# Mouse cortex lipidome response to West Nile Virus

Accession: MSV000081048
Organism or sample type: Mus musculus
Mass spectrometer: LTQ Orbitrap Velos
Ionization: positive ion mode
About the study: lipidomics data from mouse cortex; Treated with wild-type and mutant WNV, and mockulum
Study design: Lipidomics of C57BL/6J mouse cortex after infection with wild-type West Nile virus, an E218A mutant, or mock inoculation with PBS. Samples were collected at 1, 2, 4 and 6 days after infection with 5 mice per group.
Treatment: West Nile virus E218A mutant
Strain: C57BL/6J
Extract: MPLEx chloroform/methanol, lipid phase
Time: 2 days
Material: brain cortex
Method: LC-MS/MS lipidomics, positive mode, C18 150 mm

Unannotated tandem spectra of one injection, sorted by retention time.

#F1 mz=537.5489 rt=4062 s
Peak m/z  INTENSITY
178.1751  4
182.1913  7
199.0943  4
208.1399  6
279.2021  4
281.1754  4
298.1832  4
461.5146  4
463.5671  25
465.5615  6
481.1985  11
482.5630  47
483.5846  100
519.6652  7

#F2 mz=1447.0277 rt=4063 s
Peak m/z  INTENSITY
501.4970  24
575.6154  42
718.6121  26
849.7300  32
850.7119  74
853.6899  35
871.6252  100
872.5758  71
878.7764  31
895.4226  36
900.3677  32
1396.9740  37
1428.5950  58
1429.2040  50

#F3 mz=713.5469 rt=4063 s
Peak m/z  INTENSITY
197.0325  100
237.1842  13
345.2601  14
440.4604  25
461.4343  13
496.5773  15
503.5579  15
517.5979  17
521.1596  13
631.6223  14
643.6167  16
681.6904  23
695.7029  35
696.6320  25

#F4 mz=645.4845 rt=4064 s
Peak m/z  INTENSITY
196.9957  100
271.2944  6
435.4709  9
447.3759  5
449.4742  12
461.5430  17
495.4090  7
521.4867  8
535.4115  11
549.5204  7
563.5283  11
575.4301  8
613.5824  16
627.6657  27

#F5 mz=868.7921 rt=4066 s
Peak m/z  INTENSITY
595.2982  32
710.7345  84
727.4575  76
738.6317  40
783.5562  35
794.0542  37
794.8438  71
808.9934  36
822.7412  67
826.8623  50
840.9686  100
850.2963  43
850.9874  45
851.6516  90

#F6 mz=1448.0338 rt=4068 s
Peak m/z  INTENSITY
549.4009  21
576.6428  56
578.6774  57
824.5580  28
849.5062  33
850.6874  35
851.6255  42
852.7076  24
871.3806  100
872.6986  87
874.5662  32
881.8098  23
899.5502  60
900.7216  33

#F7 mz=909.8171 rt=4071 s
Peak m/z  INTENSITY
430.0732  25
630.7915  21
650.5221  22
721.6155  34
797.6602  28
810.0557  28
811.5922  24
835.7770  35
882.1425  30
890.9580  30
891.8207  100
892.9065  26
894.6346  25
895.7422  29

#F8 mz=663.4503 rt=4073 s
Peak m/z  INTENSITY
383.1392  14
439.2021  54
495.2641  100
551.3271  10

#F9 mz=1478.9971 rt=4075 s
Peak m/z  INTENSITY
577.5441  9
601.5229  30
602.5695  13
603.6250  30
604.6047  13
627.5818  7
851.4626  21
852.5040  7
875.4777  100
876.5089  41
877.5255  90
878.4857  39
901.5409  26
902.5897  11

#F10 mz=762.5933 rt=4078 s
Peak m/z  INTENSITY
183.9659  100
184.9982  7
744.6815  5

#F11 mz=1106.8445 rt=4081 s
Peak m/z  INTENSITY
477.2807  18
526.3694  56
616.6841  60
618.7018  22
777.5764  48
778.4889  42
781.6721  19
802.7192  44
820.8401  96
923.7260  59
1047.2157  27
1047.8894  95
1079.3955  24
1088.9635  100

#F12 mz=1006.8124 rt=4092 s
Peak m/z  INTENSITY
264.3010  44
543.6882  24
588.7296  20
589.7665  20
616.6371  35
805.7346  21
824.2074  21
879.9215  19
889.4713  19
950.7787  31
951.7715  63
960.9958  33
988.1340  87
989.0787  100

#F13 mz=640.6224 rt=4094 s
Peak m/z  INTENSITY
283.2132  18
311.3126  10
417.2066  3
455.4120  5
539.8134  3
564.5521  21
595.7919  3
596.8172  5
599.5275  4
605.4413  3
622.6518  77
623.4691  18
624.3260  4
640.6276  100

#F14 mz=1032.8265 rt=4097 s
Peak m/z  INTENSITY
264.2551  17
588.9366  23
614.7354  25
616.6641  82
748.7197  22
768.7361  17
848.9626  49
849.9171  22
972.8474  100
973.7877  28
996.3982  17
1013.8237  25
1014.5824  16
1015.5160  32

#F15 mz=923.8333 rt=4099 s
Peak m/z  INTENSITY
274.9227  12
307.1068  15
390.4395  21
513.3075  16
594.3972  17
641.2573  21
649.5873  100
650.7146  60
772.8993  21
887.8948  11
905.0465  24
906.1136  60
907.0017  20
907.8970  14

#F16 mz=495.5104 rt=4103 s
Peak m/z  INTENSITY
271.3375  21
285.3119  36
299.3373  25
313.2780  35
327.3030  30
341.3176  30
355.4063  28
369.2929  27
383.3707  30
397.4077  28
411.5063  24
425.4417  19
439.2352  100
440.2174  24

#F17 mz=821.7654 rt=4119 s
Peak m/z  INTENSITY
161.1599  20
184.0731  100
199.0848  20
232.2360  22
367.8512  24
477.1666  20
526.0319  23
593.5444  23
705.0299  22

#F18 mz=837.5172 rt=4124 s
Peak m/z  INTENSITY
184.0852  2
340.0010  12
341.0032  4
445.5396  13
446.5346  49
463.5542  31
464.5455  100
652.8885  4
653.6783  15
761.5819  10
779.7711  2
791.6377  15
819.7966  2
821.3442  28

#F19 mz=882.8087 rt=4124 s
Peak m/z  INTENSITY
107.1054  21
179.8085  22
184.0721  47
207.9978  41
270.7959  25
278.9379  41
305.9955  26
329.6501  22
469.2176  24
493.5002  24
645.3787  23
688.6784  21
741.4298  27
795.4830  100

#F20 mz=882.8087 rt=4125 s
Peak m/z  INTENSITY
341.2441  24
432.5266  26
585.1550  25
671.2463  24
692.3905  18
750.7988  28
795.6776  65
837.9286  19
842.1250  27
843.7040  34
853.3802  56
863.9264  33
864.8887  100
866.0714  41

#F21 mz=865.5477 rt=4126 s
Peak m/z  INTENSITY
275.1884  51
339.9691  51
592.2294  100
599.4459  33
612.5532  39
613.3658  50
727.6515  34
793.7062  32
804.9780  65
805.7999  35
826.9756  43
827.7084  45
838.0640  51
848.9543  89

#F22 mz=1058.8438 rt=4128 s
Peak m/z  INTENSITY
612.8074  17
613.9049  40
614.7681  50
651.6395  72
754.5646  75
774.7755  19
776.8440  17
794.6672  70
820.6880  47
875.8588  31
998.3824  17
999.9331  50
1040.9674  100
1042.0463  20

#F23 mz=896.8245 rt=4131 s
Peak m/z  INTENSITY
297.0036  31
507.7238  37
537.8429  22
615.5759  33
689.8230  22
710.9948  29
711.6036  22
755.7920  29
836.5988  31
837.6014  100
839.7461  26
877.6638  50
879.0166  76
879.9912  86

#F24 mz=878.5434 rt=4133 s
Peak m/z  INTENSITY
274.9313  10
597.6014  8
603.5930  32
604.6374  100
625.3279  10
627.7849  12
746.7028  9
780.5454  16
816.3138  10
820.6539  8
823.0890  11
841.5764  13
859.9698  10
860.9731  28

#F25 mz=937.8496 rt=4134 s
Peak m/z  INTENSITY
515.5004  17
645.6097  16
655.6495  29
684.3795  40
695.9147  17
830.1570  50
861.8839  17
867.3429  23
878.7349  17
910.9747  23
918.8385  30
919.9320  100
920.9231  29
931.3630  18

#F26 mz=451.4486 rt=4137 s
Peak m/z  INTENSITY
251.3058  2
257.2627  3
279.2764  3
377.4222  17
379.4200  7
397.4230  100
433.3142  3
434.3859  2

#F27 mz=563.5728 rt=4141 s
Peak m/z  INTENSITY
471.5101  6
489.5326  25
491.5859  3
509.5443  100
510.5978  4

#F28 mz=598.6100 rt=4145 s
Peak m/z  INTENSITY
171.0527  37
313.0681  92
344.2917  27
386.2569  61
430.3235  100
484.2558  19
500.2461  42
504.7894  45
536.7184  17
538.4391  85
542.2756  27
580.7123  87
581.3455  42

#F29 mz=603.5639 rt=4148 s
Peak m/z  INTENSITY
173.1656  7
237.2071  3
247.2058  29
264.2000  15
265.2188  100
266.2504  10
283.3363  4
303.2590  6
321.2376  29
322.3168  4
323.3985  5
529.5743  13
530.5033  8
585.4548  9

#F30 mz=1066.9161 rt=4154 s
Peak m/z  INTENSITY
497.6507  12
511.5554  9
521.9478  10
627.7698  13
640.7805  12
651.6094  12
782.7737  15
978.8789  17
1004.0636  15
1007.3253  21
1010.3789  11
1016.8335  11
1021.2416  13
1049.1322  100

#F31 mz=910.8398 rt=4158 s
Peak m/z  INTENSITY
447.3842  28
501.5359  41
529.5633  78
553.1267  35
634.6309  45
800.0934  52
849.6852  48
859.2310  59
864.6550  42
868.8997  47
877.9403  58
892.2910  61
893.0492  100
893.9100  61

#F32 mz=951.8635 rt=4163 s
Peak m/z  INTENSITY
351.1915  5
621.5082  59
622.5885  100
623.5630  54
624.5895  10
645.5344  26
646.4930  78
647.5328  51
648.6591  8
693.6101  16
694.6213  56
695.5508  36
696.4783  5
933.9370  5

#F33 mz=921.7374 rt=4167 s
Peak m/z  INTENSITY
423.5047  8
451.4575  7
479.5795  10
480.5171  15
507.5517  7
575.5956  67
576.5092  100
599.5165  10
600.6841  11
622.4967  6
650.6640  14
836.6664  7
903.9385  9
904.8170  84

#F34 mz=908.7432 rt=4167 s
Peak m/z  INTENSITY
283.3420  84
302.1075  63
523.6160  49
577.5659  40
578.4744  43
648.4332  69
656.3201  51
697.3171  51
788.9833  61
833.0529  43
864.7568  51
880.8816  86
890.0170  48
891.0309  100

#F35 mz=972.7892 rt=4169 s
Peak m/z  INTENSITY
340.3637  17
625.6349  48
626.5963  93
627.5724  99
650.6699  46
651.6187  48
673.6797  21
953.8225  17
954.8683  35
955.8588  100

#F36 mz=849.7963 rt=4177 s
Peak m/z  INTENSITY
99.1123  45
133.0529  41
184.0732  46
268.7312  45
274.9701  50
315.0652  39
323.1020  45
326.2225  45
400.3580  45
480.3808  42
571.4617  69
593.4463  59
617.8373  44
813.7311  100

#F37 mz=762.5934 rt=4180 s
Peak m/z  INTENSITY
184.0110  100
184.9742  6
186.0361  3
477.6510  4
577.6228  2
621.6222  3
719.4938  4
743.9077  5
744.9445  3

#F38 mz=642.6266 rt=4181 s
Peak m/z  INTENSITY
140.9163  6
142.9064  6
167.2116  6
170.0964  12
206.0720  45
207.0753  19
283.0828  6
352.2574  6
370.0919  8
470.7958  6
503.5369  12
558.4739  12
559.4814  99
625.5278  100

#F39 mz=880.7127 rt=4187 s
Peak m/z  INTENSITY
279.1026  40
413.3509  21
486.4463  25
528.5208  27
568.4427  32
719.5513  31
736.5416  31
793.4724  100
794.5607  52
839.0576  34
844.1235  26
862.4980  86
863.1385  35
863.8824  21

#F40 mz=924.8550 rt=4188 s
Peak m/z  INTENSITY
597.6135  7
599.5351  3
621.5198  100
622.4939  15
645.4875  6
669.5433  44
670.5514  9

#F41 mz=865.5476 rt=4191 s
Peak m/z  INTENSITY
223.2579  6
277.2657  12
333.2881  6
335.2913  10
340.0577  100
363.2132  12
375.4249  10
377.4547  11
490.5946  11
680.3571  14
828.6462  7
846.9153  11
847.8400  33
848.7213  45

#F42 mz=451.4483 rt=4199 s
Peak m/z  INTENSITY
195.1613  2
241.2115  2
359.2901  4
377.3938  13
379.3804  5
397.3780  100
433.4149  4

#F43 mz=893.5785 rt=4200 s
Peak m/z  INTENSITY
313.3534  17
388.1485  13
553.6075  14
579.5529  14
611.6968  15
819.5619  16
821.7886  36
833.8302  18
838.9865  13
849.3794  20
856.8511  85
875.0311  92
875.7225  100
890.8143  20

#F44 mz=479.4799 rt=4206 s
Peak m/z  INTENSITY
139.1043  2
387.4451  4
389.4031  4
405.3892  19
407.4095  7
425.4541  100
461.2398  4

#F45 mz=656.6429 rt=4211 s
Peak m/z  INTENSITY
199.2395  3
213.1646  3
372.4045  3
480.4307  10
481.5559  13
494.8115  6
495.5189  7
508.5892  8
509.7679  10
574.6426  3
638.7437  8
639.6591  13
640.8002  10
656.6527  100

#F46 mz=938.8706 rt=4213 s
Peak m/z  INTENSITY
314.1940  22
514.8000  17
635.5500  27
678.3401  16
682.3522  23
756.3506  20
854.5812  19
855.4045  20
878.5273  33
882.5792  18
908.0267  16
920.0249  100
920.9359  99
922.8007  33

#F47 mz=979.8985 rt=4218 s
Peak m/z  INTENSITY
628.6567  6
649.6041  51
650.5992  100
651.5774  36
652.6149  8
673.5836  25
674.5863  59
675.6719  28
676.7004  5
693.6798  25
694.5385  85
695.6102  37
696.5780  8
962.2352  6

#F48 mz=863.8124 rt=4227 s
Peak m/z  INTENSITY
197.1691  48
207.1396  45
212.0784  23
239.1408  17
570.4436  30
577.4571  49
608.6982  54
611.4106  67
651.4540  43
740.0499  33
842.0577  51
844.8735  56
845.4923  49
846.7909  100

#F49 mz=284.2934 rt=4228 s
Peak m/z  INTENSITY
98.0708  3
102.1070  2
115.0754  3
125.0719  4
149.0602  4
150.1483  4
168.1525  3
229.2446  7
230.2074  3
247.2815  4
248.2160  56
249.2734  10
266.2446  100
267.3220  13

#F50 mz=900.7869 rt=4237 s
Peak m/z  INTENSITY
287.1854  4
288.2331  4
577.6172  30
578.5630  92
579.5574  90
599.5187  4
600.5506  12
601.5475  13
625.6516  3
626.5956  12
627.6061  13
865.7803  6
882.8586  8
883.8251  100

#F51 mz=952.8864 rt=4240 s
Peak m/z  INTENSITY
625.6578  3
627.6646  2
649.5419  100
669.5012  57
935.1086  3
935.9857  2

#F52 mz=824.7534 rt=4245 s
Peak m/z  INTENSITY
524.6362  28
525.5824  26
549.6144  14
550.6339  67
551.5189  100
552.5546  100
553.5758  61
577.7263  8
578.6525  16
579.7209  27
644.7012  20
781.3127  12
806.9097  13
807.9006  43

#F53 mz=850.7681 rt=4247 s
Peak m/z  INTENSITY
550.5073  57
551.6289  78
552.6237  52
553.5933  56
575.6234  12
576.5044  84
577.6177  100
578.6583  40
579.6135  37
654.7970  10
794.5265  9
821.4419  9
833.7993  34
834.8668  14

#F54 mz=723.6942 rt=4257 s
Peak m/z  INTENSITY
305.1902  9
361.3111  22
364.1957  85
484.2572  8
583.6107  12
599.5638  20
600.5670  18
626.6425  85
636.4144  9
679.5848  29
681.4675  33
705.5070  14
706.5002  100
707.5325  33

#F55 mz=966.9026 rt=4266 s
Peak m/z  INTENSITY
311.3657  9
415.1855  15
469.3810  12
681.6849  12
707.7659  10
709.7491  19
710.5631  19
805.7223  9
867.7379  10
878.0150  9
879.4365  37
907.0398  18
948.6967  100
949.7168  38

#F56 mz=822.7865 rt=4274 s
Peak m/z  INTENSITY
96.1064  31
122.1449  33
184.0733  100
225.9775  46
243.3044  34
367.0986  44
566.2081  38
648.8820  37
673.9351  42
783.9062  34
804.8087  45

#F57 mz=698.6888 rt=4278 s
Peak m/z  INTENSITY
283.2168  22
284.2700  39
311.2790  26
312.2261  57
313.2254  23
423.5159  42
425.5015  64
451.5240  29
452.5300  77
453.4232  67
601.6257  79
680.5295  29
681.6136  100
682.6846  69

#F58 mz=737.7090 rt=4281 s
Peak m/z  INTENSITY
102.8806  3
131.0317  3
140.9083  3
184.0726  100
185.0762  36
186.0771  31
187.0836  3
235.9759  3
282.0079  3
356.7573  3
369.7842  3
519.7748  3
593.5875  4
626.2312  3

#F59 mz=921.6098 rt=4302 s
Peak m/z  INTENSITY
339.9790  12
363.2924  4
529.5780  73
547.6353  100
573.5892  5
611.6484  4
636.0591  5
639.3656  5
836.2843  7
901.0908  4
902.9923  18
903.8787  15
904.5304  7
905.3197  6

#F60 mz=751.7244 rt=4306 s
Peak m/z  INTENSITY
262.0496  6
312.3739  6
361.1459  34
364.2862  61
389.3441  22
391.3428  8
392.3147  100
434.4142  5
611.6333  6
653.6489  5
654.4119  5
693.6300  12
709.8718  6
734.6073  51

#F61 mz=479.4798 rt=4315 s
Peak m/z  INTENSITY
181.2257  3
321.3639  2
387.3992  6
389.4703  4
405.4254  18
407.4390  5
425.4419  100
426.4397  9
461.4868  5
462.4032  3

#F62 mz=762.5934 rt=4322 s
Peak m/z  INTENSITY
183.9561  100
184.9454  9
185.9672  3
378.2029  4
385.3007  2
577.5048  7
621.5097  4
717.7363  4
744.1134  2
744.8418  3
745.7545  3

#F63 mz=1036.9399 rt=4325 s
Peak m/z  INTENSITY
423.5060  65
451.4566  93
479.5806  86
595.5347  73
609.6537  40
623.6616  100
651.6724  64
763.8359  52
819.8251  50
833.9435  60
847.9515  45
861.8890  63
876.0316  60
1019.0894  67

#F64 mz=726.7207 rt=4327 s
Peak m/z  INTENSITY
283.1934  32
284.2011  35
311.2465  53
312.2616  65
340.3987  34
424.4294  41
425.4022  45
451.4726  33
452.4414  100
453.4392  92
466.4414  28
480.4779  57
481.4676  73
726.7111  47

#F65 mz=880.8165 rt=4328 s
Peak m/z  INTENSITY
551.6125  4
552.6006  10
553.5659  10
577.6733  21
578.6111  75
579.5868  100
580.6124  81
581.5781  78
582.3328  3
605.6386  15
606.6266  51
607.5709  62
863.0132  3
863.8309  23

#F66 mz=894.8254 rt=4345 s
Peak m/z  INTENSITY
325.3670  18
565.6880  100
566.6725  58
607.7048  32
621.7034  32
624.7994  17
711.5796  28
796.8939  26
835.0696  22
835.7172  47
836.7725  25
848.7445  23
876.8351  79
877.8501  69

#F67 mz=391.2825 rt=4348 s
Peak m/z  INTENSITY
113.0781  30
148.9722  91
166.9627  18
261.0724  23
279.0965  100

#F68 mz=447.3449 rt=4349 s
Peak m/z  INTENSITY
99.0979  10
141.0319  60
148.8892  4
289.0938  100
307.1315  31
429.4013  6
430.5022  3

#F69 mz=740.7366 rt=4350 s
Peak m/z  INTENSITY
297.2556  42
298.2507  62
325.2670  40
326.2547  69
353.3130  36
354.3223  48
355.3339  31
424.4944  61
425.5110  47
452.4353  90
453.4474  79
480.4984  98
481.4937  100
599.5253  68

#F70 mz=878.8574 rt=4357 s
Peak m/z  INTENSITY
371.7594  9
512.3325  9
551.7653  18
577.5507  85
578.6334  9
579.6558  100
604.6460  19
605.7097  48
609.4319  10
743.6555  15
791.6224  11
850.9951  14
860.8073  46
861.9871  71

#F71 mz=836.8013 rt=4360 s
Peak m/z  INTENSITY
123.0083  3
178.9439  3
184.0727  100
185.0765  12
186.0767  4
187.0646  3
197.8714  3
237.7367  4
248.0332  3
273.8169  3
378.3179  3
384.3056  3
468.0597  3
808.2112  3

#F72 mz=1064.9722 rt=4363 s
Peak m/z  INTENSITY
430.3995  12
596.5367  13
772.8385  15
808.4800  10
875.8124  10
895.3313  10
910.8252  9
955.6331  11
975.8223  9
1003.3765  11
1020.0520  18
1029.1104  11
1047.2006  100
1048.1034  22

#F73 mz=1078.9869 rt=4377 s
Peak m/z  INTENSITY
496.6960  21
651.6937  20
807.6510  30
840.9945  22
945.9266  33
1003.0582  18
1022.2740  88
1022.9137  20
1031.1724  18
1035.2822  32
1043.2997  35
1047.3828  19
1049.2875  28
1061.0575  100

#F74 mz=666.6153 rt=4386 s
Peak m/z  INTENSITY
311.2981  9
355.2362  2
415.0521  3
554.3703  4
570.5396  3
572.3892  4
592.4413  3
609.2454  3
610.5059  36
618.0002  3
631.3099  3
632.6260  3
648.7166  19
666.6234  100

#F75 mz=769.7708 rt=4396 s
Peak m/z  INTENSITY
580.5496  8
589.7034  9
623.4493  8
627.7921  19
628.6716  100
629.6273  7
699.1250  5
710.7195  16
726.6462  10
727.7941  11
728.7950  8
747.1235  7
751.7509  55
752.7423  18

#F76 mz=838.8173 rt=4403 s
Peak m/z  INTENSITY
107.0530  5
184.0728  100
276.9672  5
379.0019  4
493.1935  5
579.1461  5
586.1155  6
672.0126  5
817.8984  5

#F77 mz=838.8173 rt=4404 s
Peak m/z  INTENSITY
184.0539  87
511.5187  41
530.5894  32
565.7873  31
653.6627  100
740.5811  33
761.7568  84
773.6288  57
779.2179  58
791.5316  88
812.1543  31
820.8557  98
821.9817  75
829.6794  36

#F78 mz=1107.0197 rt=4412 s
Peak m/z  INTENSITY
376.4171  32
508.7558  22
873.0333  38
887.0442  30
1011.1417  21
1045.2570  20
1059.7249  27
1062.2312  22
1064.8438  74
1066.3701  25
1074.7089  28
1079.3010  22
1089.3359  100
1091.9041  31

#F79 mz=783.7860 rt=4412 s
Peak m/z  INTENSITY
124.9995  4
146.9812  13
184.0727  100
185.0764  10
201.8567  2
264.2691  6
265.2717  3
331.1260  2
408.3595  2
578.5190  4
600.5041  5

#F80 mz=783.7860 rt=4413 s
Peak m/z  INTENSITY
183.9777  37
185.1490  6
387.1549  5
510.4161  5
600.6101  20
603.6948  26
620.6979  5
621.7357  13
657.6940  6
723.5372  7
724.5094  100
725.8362  9
765.6932  18
766.8680  7

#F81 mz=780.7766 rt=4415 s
Peak m/z  INTENSITY
339.3509  35
367.3677  51
395.3533  77
423.6752  17
493.5191  20
507.8112  16
600.9150  14
639.4977  19
651.3350  17
720.4374  17
737.3901  14
753.9343  14
763.7682  27
780.7847  100

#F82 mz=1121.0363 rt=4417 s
Peak m/z  INTENSITY
518.4527  14
536.5830  11
779.8892  18
1071.9386  16
1073.1658  13
1074.1449  13
1079.2368  16
1080.0006  19
1083.0796  19
1086.0635  26
1102.1740  15
1103.1772  100
1104.3806  45
1107.4031  14

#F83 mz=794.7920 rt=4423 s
Peak m/z  INTENSITY
353.4245  62
354.3731  35
381.4157  44
382.3560  50
409.4435  64
410.4381  42
423.4473  51
424.5217  52
438.5184  38
451.5302  84
452.5305  100
466.5517  33
479.5491  67
480.5835  86

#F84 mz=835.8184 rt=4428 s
Peak m/z  INTENSITY
184.0555  100
185.1479  34
356.0932  25
452.4449  26
533.5815  23
564.7540  43
737.6573  32
748.1920  46
774.8662  34
776.8750  25
777.5802  35
779.7168  25
793.4879  39
817.7577  84

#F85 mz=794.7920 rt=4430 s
Peak m/z  INTENSITY
325.3380  27
353.4249  58
381.3651  60
409.4948  22
437.4570  28
451.4436  40
465.5397  15
479.5406  100
507.4953  23
521.5831  11
535.6595  11
653.5403  50
776.9930  13
777.7278  31

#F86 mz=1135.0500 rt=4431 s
Peak m/z  INTENSITY
721.4814  29
852.8033  35
861.9119  34
1047.2365  23
1065.3069  27
1073.2736  44
1075.1086  30
1076.2644  28
1079.1001  96
1092.5681  26
1097.7760  26
1104.2858  33
1107.1693  48
1117.0974  100

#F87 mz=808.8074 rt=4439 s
Peak m/z  INTENSITY
115.9587  4
121.8365  5
129.0231  4
143.9808  4
184.0728  100
185.0769  13
191.7865  6
206.9277  4
292.8372  5
318.9467  5
414.4619  5
470.4015  5
608.6535  5
622.1326  4

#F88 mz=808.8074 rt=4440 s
Peak m/z  INTENSITY
184.0614  34
339.2921  17
367.2830  21
368.3353  36
395.4567  38
396.3560  37
423.3926  100
424.4233  72
451.4084  47
452.4983  61
465.7199  26
479.5215  59
480.4997  54
791.8408  20

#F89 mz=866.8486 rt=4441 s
Peak m/z  INTENSITY
184.0744  15
392.4387  13
581.4723  14
659.6413  19
663.9431  17
683.4218  100
750.8940  13
782.7371  17
784.5392  30
807.6187  53
823.9475  17
830.5684  21
848.6898  12
849.5901  15

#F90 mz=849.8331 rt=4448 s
Peak m/z  INTENSITY
552.4523  24
562.7301  29
661.5721  25
789.6228  100
793.7288  43
804.9017  24
808.6630  56
812.5709  34
815.6743  34
821.9852  30
823.3179  76
830.6924  36
831.7570  86
832.7245  28

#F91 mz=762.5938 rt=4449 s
Peak m/z  INTENSITY
184.0058  100
185.0047  10
186.0970  2
378.2543  3
663.6086  2
744.6307  6
745.7260  10
